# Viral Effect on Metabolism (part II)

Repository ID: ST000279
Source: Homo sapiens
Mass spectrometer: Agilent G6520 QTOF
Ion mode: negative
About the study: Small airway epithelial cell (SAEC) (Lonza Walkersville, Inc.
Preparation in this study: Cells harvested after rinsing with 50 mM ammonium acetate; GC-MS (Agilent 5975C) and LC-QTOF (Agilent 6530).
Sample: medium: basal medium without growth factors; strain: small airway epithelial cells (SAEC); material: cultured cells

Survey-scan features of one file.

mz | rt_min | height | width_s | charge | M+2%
241.092 | 8.99 | 2.0e3 | 63 | - | -
209.075 | 8.99 | 1.9e3 | 15 | - | -
402.099 | 8.99 | 1.8e3 | 30 | - | -
350.107 | 8.99 | 1.7e3 | 27 | - | -
833.182 | 8.99 | 1.4e3 | 41 | - | -
1033.306 | 8.99 | 1.4e3 | 34 | 1 | -
609.185 | 8.99 | 1.1e3 | 37 | - | -
831.183 | 9.01 | 1.8e3 | 40 | - | -
457.148 | 9.01 | 1.1e3 | 30 | - | -
837.188 | 9.02 | 1.2e3 | 19 | - | -
601.151 | 9.02 | 1.1e3 | 20 | - | -
527.133 | 9.04 | 1.4e3 | 11 | - | -
112.985 | 9.04 | 1.2e3 | 74 | - | -
891.140 | 9.04 | 1.1e3 | 56 | - | -
458.979 | 9.06 | 1.6e3 | 40 | - | -
364.116 | 9.06 | 1.6e3 | 32 | - | -
342.079 | 9.06 | 1.3e3 | 30 | - | -
286.104 | 9.06 | 1.3e3 | 45 | - | -
1021.332 | 9.06 | 1.1e3 | 29 | - | -
629.061 | 9.07 | 1.8e3 | 22 | - | -
214.026 | 9.07 | 1.8e3 | 16 | - | -
378.984 | 9.07 | 1.3e3 | 46 | - | -
394.985 | 9.07 | 1.1e3 | 22 | - | -
820.208 | 9.09 | 1.1e3 | 39 | - | -
181.005 | 9.11 | 2.6e3 | 47 | - | -
236.066 | 9.11 | 1.8e3 | 34 | - | -
401.023 | 9.12 | 1.4e3 | 32 | - | -
205.019 | 9.12 | 1.2e3 | 11 | - | -
532.057 | 9.14 | 1.4e3 | 53 | - | -
394.160 | 9.14 | 1.2e3 | 31 | - | -
674.221 | 9.16 | 2.6e3 | 39 | 1 | -
481.034 | 9.16 | 1.1e3 | 45 | - | -
637.066 | 9.17 | 2.0e3 | 14 | - | -
732.181 | 9.17 | 1.7e3 | 41 | - | -
790.149 | 9.17 | 1.2e3 | 23 | - | -
258.051 | 9.17 | 1.2e3 | 16 | - | -
792.138 | 9.17 | 1.1e3 | 34 | - | -
289.075 | 9.17 | 1.1e3 | 17 | - | -
472.100 | 9.19 | 3.3e3 | 51 | - | -
459.052 | 9.19 | 2.5e3 | 64 | - | -
